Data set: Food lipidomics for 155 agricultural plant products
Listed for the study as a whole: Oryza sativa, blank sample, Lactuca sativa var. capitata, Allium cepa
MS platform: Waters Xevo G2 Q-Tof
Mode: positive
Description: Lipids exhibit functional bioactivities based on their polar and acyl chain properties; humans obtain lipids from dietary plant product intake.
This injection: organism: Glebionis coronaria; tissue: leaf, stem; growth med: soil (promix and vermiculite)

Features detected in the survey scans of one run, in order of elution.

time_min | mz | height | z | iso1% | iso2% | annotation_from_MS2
3.15 | 822.562 | 1.8e3 | - | - | - |
3.18 | 485.372 | 3.1e4 | 1 | 33 | - |
3.18 | 395.366 | 1.3e4 | - | - | - |
3.18 | 808.552 | 1.1e4 | 1 | 50 | - |
3.18 | 543.425 | 3.3e3 | - | - | - |
3.21 | 856.522 | 2.1e5 | 1 | 55 | 21 |
3.21 | 800.545 | 3.5e3 | 1 | 54 | 12 |
3.21 | 796.548 | 1.9e3 | - | - | - |
3.23 | 784.547 | 2.2e4 | 1 | 50 | 13 |
3.23 | 826.592 | 6.0e3 | 1 | 61 | 26 |
3.23 | 422.802 | 1.9e3 | 2 | 60 | - |
3.23 | 401.779 | 1.8e3 | - | - | - |
3.25 | 926.582 | 8.5e3 | 1 | 53 | 19 |
3.25 | 312.325 | 3.3e3 | - | - | - |
3.25 | 779.523 | 2.0e3 | - | - | - |
3.26 | 383.366 | 9.7e3 | - | - | - |
3.26 | 580.456 | 4.9e3 | - | - | - |
3.27 | 409.368 | 3.2e3 | - | - | - |
3.28 | 790.561 | 1.6e3 | 1 | 30 | - |
3.29 | 832.521 | 1.3e4 | 1 | 49 | 17 |
3.29 | 395.365 | 1.2e4 | 1 | 26 | 5 |
3.29 | 592.455 | 1.1e4 | 1 | 40 | - |
3.31 | 738.503 | 6.3e3 | 1 | 32 | - |
3.32 | 840.545 | 2.6e3 | - | - | - |
3.32 | 545.402 | 1.7e3 | - | - | - |
3.34 | 338.341 | 1.2e5 | 1 | 27 | - |
3.34 | 675.675 | 2.8e4 | 1 | 45 | - | C44H87N2O2+
3.34 | 850.593 | 4.8e3 | 1 | 58 | 16 |
3.34 | 321.316 | 3.8e3 | 1 | 21 | - |
3.34 | 750.506 | 3.4e3 | 1 | 50 | - |
3.35 | 425.798 | 3.8e3 | 2 | 37 | - |
3.35 | 810.566 | 3.3e3 | 1 | 42 | 30 |
3.35 | 334.266 | 2.1e3 | 2 | 38 | - |
3.35 | 820.532 | 1.6e3 | - | - | - |
3.37 | 858.538 | 8.8e4 | - | - | - |
3.37 | 809.549 | 4.0e3 | - | - | - |
3.37 | 755.520 | 2.3e3 | - | - | - |
3.37 | 772.548 | 1.9e3 | - | - | - |
3.37 | 818.550 | 1.8e3 | 1 | 62 | - |
3.37 | 952.598 | 1.7e3 | - | - | - |
3.41 | 397.381 | 3.1e4 | - | - | - |
3.41 | 594.471 | 2.2e4 | 1 | 43 | 8 | C35H64NO6+
3.41 | 969.563 | 2.9e3 | 1 | 47 | - |
3.41 | 857.524 | 2.3e3 | - | - | - |
3.41 | 597.488 | 1.9e3 | - | - | - |
3.46 | 551.423 | 3.5e5 | 1 | 43 | 10 |
3.46 | 568.426 | 5.5e4 | - | - | - |
3.46 | 569.431 | 4.6e4 | 1 | 36 | 8 |
3.46 | 953.564 | 2.7e4 | - | - | - |
3.46 | 533.414 | 8.0e3 | - | - | - |
3.46 | 175.148 | 3.0e3 | - | - | - |
3.46 | 429.316 | 2.7e3 | - | - | - |
3.46 | 549.409 | 2.3e3 | - | - | - |
3.46 | 419.317 | 2.2e3 | - | - | - |
3.46 | 219.175 | 1.6e3 | - | - | - |
3.48 | 724.491 | 1.7e4 | - | - | - | C40H71NO8P+
3.48 | 567.418 | 1.4e4 | - | - | - |
3.48 | 740.520 | 1.2e4 | 1 | 42 | - |
3.48 | 585.431 | 1.1e4 | 1 | 42 | 13 |
3.48 | 627.477 | 3.1e3 | - | - | - |
3.48 | 786.539 | 2.0e3 | - | - | - |
3.48 | 413.798 | 1.9e3 | - | - | - |
3.51 | 954.614 | 1.1e6 | 1 | 53 | 17 |
3.51 | 834.538 | 8.9e4 | 1 | 53 | - |
3.51 | 752.523 | 7.0e3 | - | - | - |
3.51 | 765.520 | 4.1e3 | - | - | - |
3.51 | 596.471 | 1.9e3 | - | - | - |
3.51 | 765.552 | 1.9e3 | - | - | - |
3.55 | 760.511 | 1.6e5 | 1 | 46 | - |
3.55 | 571.470 | 1.2e5 | 1 | 42 | - |
3.55 | 860.551 | 1.5e4 | - | - | - |
3.55 | 801.540 | 7.6e3 | - | - | - |
3.55 | 850.549 | 3.2e3 | - | - | - |
3.58 | 876.561 | 3.0e3 | - | - | - |
3.58 | 377.284 | 1.9e3 | - | - | - |
3.63 | 778.536 | 6.2e5 | 1 | 48 | - | C44H76NO8P [M+H]+
3.63 | 762.524 | 1.9e5 | 1 | 46 | 12 | PG 34:3, C40H73O10P [M+NH4]+
3.63 | 573.485 | 1.4e5 | 1 | 39 | - |
3.63 | 745.500 | 1.0e5 | 1 | 45 | - | C40H73O10P [M+H]+
3.63 | 1523.031 | 2.8e4 | 1 | 86 | - |
3.63 | 781.545 | 1.6e4 | 1 | 18 | - |
3.66 | 732.558 | 8.8e4 | - | - | - | C40H77NO10 [M+H]+
3.66 | 726.504 | 4.7e4 | 1 | 45 | 23 |
3.66 | 597.485 | 1.1e4 | 1 | 9 | - |
3.66 | 1488.011 | 8.8e3 | 1 | 46 | - |
3.66 | 790.543 | 3.8e3 | - | - | - |
3.70 | 957.632 | 1.0e5 | - | - | - |
3.70 | 852.557 | 9.8e4 | 1 | 44 | - | PI 34:2, C43H79O13P [M+NH4]+
3.70 | 835.531 | 9.2e4 | 1 | 76 | - |
3.70 | 551.423 | 8.1e4 | 1 | 43 | - |
3.70 | 754.535 | 6.0e4 | 1 | 48 | - |
3.70 | 576.505 | 3.4e4 | - | - | - |
3.70 | 766.541 | 3.1e4 | 1 | 55 | - |
3.70 | 568.426 | 1.7e4 | - | - | - |
3.70 | 700.488 | 1.5e4 | - | - | - |
3.70 | 709.479 | 7.3e3 | - | - | - |
3.70 | 1463.014 | 2.9e3 | - | - | - |
3.70 | 712.491 | 1.9e3 | - | - | - |
3.73 | 429.371 | 4.3e4 | - | - | - |
3.73 | 431.379 | 2.3e3 | - | - | - |
3.73 | 445.363 | 1.9e3 | - | - | - |
3.76 | 792.559 | 2.5e6 | 1 | 49 | 14 |
3.76 | 613.480 | 3.2e5 | 1 | 41 | 10 | C39H64O5 [M+H]+
3.76 | 1567.089 | 2.2e5 | - | - | - |
3.76 | 1569.095 | 1.1e5 | 1 | 38 | - |
3.76 | 335.256 | 2.9e4 | 1 | 22 | - |
3.76 | 776.537 | 1.4e4 | - | - | - |
3.76 | 833.587 | 1.1e4 | - | - | - |
3.76 | 337.270 | 6.5e3 | - | - | - |
3.76 | 758.523 | 5.9e3 | - | - | - |
3.80 | 780.551 | 5.4e5 | 1 | 48 | - | C44H78NO8P [M+H]+
3.80 | 764.541 | 5.8e4 | - | - | - |
3.80 | 747.513 | 3.2e4 | 1 | 48 | - |
3.80 | 1555.082 | 1.6e4 | - | - | - |
3.80 | 1527.061 | 1.2e4 | - | - | - |
3.80 | 1465.026 | 5.9e3 | 1 | 124 | - |
3.80 | 1478.039 | 3.3e3 | - | - | - |
3.80 | 1560.096 | 2.0e3 | - | - | - |
3.84 | 738.505 | 8.4e4 | - | - | - | PE 36:5, C41H72NO8P [M+H]+
3.84 | 730.534 | 1.9e4 | 1 | 41 | - |
3.84 | 702.502 | 1.3e4 | 1 | 40 | - |
3.84 | 1491.045 | 1.3e4 | - | - | - |
3.84 | 1493.054 | 6.0e3 | - | - | - |
3.84 | 1476.021 | 2.2e3 | - | - | - |
3.88 | 932.628 | 3.2e5 | 1 | 56 | 18 |
3.88 | 768.559 | 1.5e5 | 1 | 50 | - |
3.88 | 716.565 | 3.1e4 | - | - | - |
3.88 | 728.520 | 2.3e4 | 1 | 45 | - |
3.88 | 549.487 | 8.6e3 | - | - | - |
3.88 | 430.375 | 6.1e3 | - | - | - |
3.88 | 721.499 | 4.9e3 | - | - | - |
3.88 | 599.502 | 4.9e3 | - | - | - |
3.88 | 711.493 | 4.9e3 | - | - | - |
3.91 | 958.646 | 8.5e4 | - | - | - |
3.91 | 960.652 | 1.7e4 | - | - | - |
3.91 | 445.368 | 5.3e3 | - | - | - |
3.91 | 806.573 | 3.9e3 | - | - | - |
3.91 | 854.572 | 2.0e3 | - | - | - |
3.95 | 756.552 | 7.8e5 | 1 | 46 | 12 | C42H78NO8P [M+H]+
3.95 | 551.501 | 2.2e4 | - | - | - |
3.95 | 723.515 | 1.2e4 | 1 | 35 | - |
3.95 | 1479.070 | 5.0e3 | 1 | 85 | - |
3.95 | 1505.071 | 4.8e3 | - | - | - |
3.95 | 1507.087 | 2.4e3 | - | - | - |
3.95 | 814.604 | 2.1e3 | - | - | - |
3.95 | 1563.108 | 2.0e3 | - | - | - |
3.98 | 794.576 | 5.5e5 | 1 | 48 | 15 |
3.98 | 714.506 | 7.8e4 | 1 | 46 | - | PE 34:3, C39H72NO8P [M+H]+
3.98 | 1564.137 | 1.5e4 | 1 | 93 | 47 |
3.98 | 1496.074 | 1.1e4 | 1 | 99 | 41 |
3.98 | 1561.122 | 8.6e3 | - | - | - |
3.98 | 1533.104 | 8.2e3 | 1 | 85 | 43 |
3.98 | 598.487 | 2.1e3 | - | - | - |
4.02 | 782.567 | 1.0e6 | 1 | 47 | 14 |
4.02 | 740.521 | 2.1e5 | 1 | 49 | 13 | PE 36:4, C41H74NO8P [M+H]+
4.02 | 704.520 | 4.8e4 | 1 | 42 | 10 | C38H75NO8P+
4.02 | 577.516 | 2.9e4 | 1 | 36 | - |
4.02 | 1469.061 | 2.8e4 | 1 | 88 | - |
4.02 | 766.557 | 2.6e4 | - | - | - |
4.02 | 744.552 | 2.2e4 | 1 | 48 | - |
4.02 | 1522.087 | 1.7e4 | 1 | 97 | 43 |
4.02 | 687.494 | 1.2e4 | 1 | 42 | 11 |
4.02 | 1443.044 | 7.1e3 | - | - | - |
4.02 | 1482.067 | 7.1e3 | 1 | 29 | - |
4.02 | 1517.068 | 6.0e3 | 1 | 93 | 56 |
4.02 | 1489.046 | 4.3e3 | 1 | 119 | - |
4.02 | 1472.068 | 3.9e3 | - | - | - |
4.02 | 1531.097 | 3.6e3 | - | - | - |
4.02 | 1455.039 | 3.0e3 | 1 | 49 | - |
4.02 | 1445.052 | 2.6e3 | - | - | - |
4.05 | 935.650 | 7.8e4 | 1 | 33 | - |
4.09 | 732.550 | 4.5e4 | 1 | 42 | - |
4.09 | 429.372 | 1.9e4 | - | - | - |
4.09 | 730.538 | 7.1e3 | 1 | 52 | - |
4.09 | 690.508 | 2.9e3 | - | - | - |
4.09 | 601.516 | 1.5e3 | - | - | - |
4.13 | 1540.123 | 9.4e3 | 1 | 100 | - |
4.13 | 1514.104 | 4.8e3 | 1 | 62 | - |
4.16 | 758.564 | 2.0e6 | 1 | 45 | 11 |
4.16 | 770.572 | 1.2e5 | 1 | 48 | - |
4.16 | 1516.123 | 1.1e5 | 1 | 91 | 45 |
4.16 | 591.496 | 2.0e4 | - | - | - |
4.16 | 1512.104 | 7.0e3 | - | - | - |
4.16 | 816.619 | 4.2e3 | - | - | - |
4.16 | 184.075 | 2.5e3 | - | - | - |
4.16 | 760.472 | 2.2e3 | - | - | - |
4.16 | 809.550 | 1.8e3 | - | - | - |
4.16 | 850.596 | 1.5e3 | - | - | - |
4.16 | 754.550 | 1.5e3 | - | - | - |
4.20 | 716.518 | 4.3e5 | 1 | 44 | 11 | PE 34:2, C39H74NO8P [M+H]+
4.20 | 796.588 | 2.1e5 | 1 | 50 | 15 |
4.20 | 1474.077 | 6.2e4 | 1 | 87 | 42 |
4.20 | 1432.031 | 5.1e4 | 1 | 82 | - |
4.20 | 617.511 | 2.9e4 | - | - | - |
4.20 | 1495.075 | 1.5e4 | - | - | - |
4.20 | 960.656 | 8.8e3 | 1 | 44 | - |
4.20 | 1537.119 | 8.0e3 | 1 | 96 | - |
4.20 | 1497.085 | 6.0e3 | - | - | - |
4.20 | 1499.086 | 2.2e3 | - | - | - |
4.23 | 1542.140 | 1.5e4 | 1 | 90 | 42 |
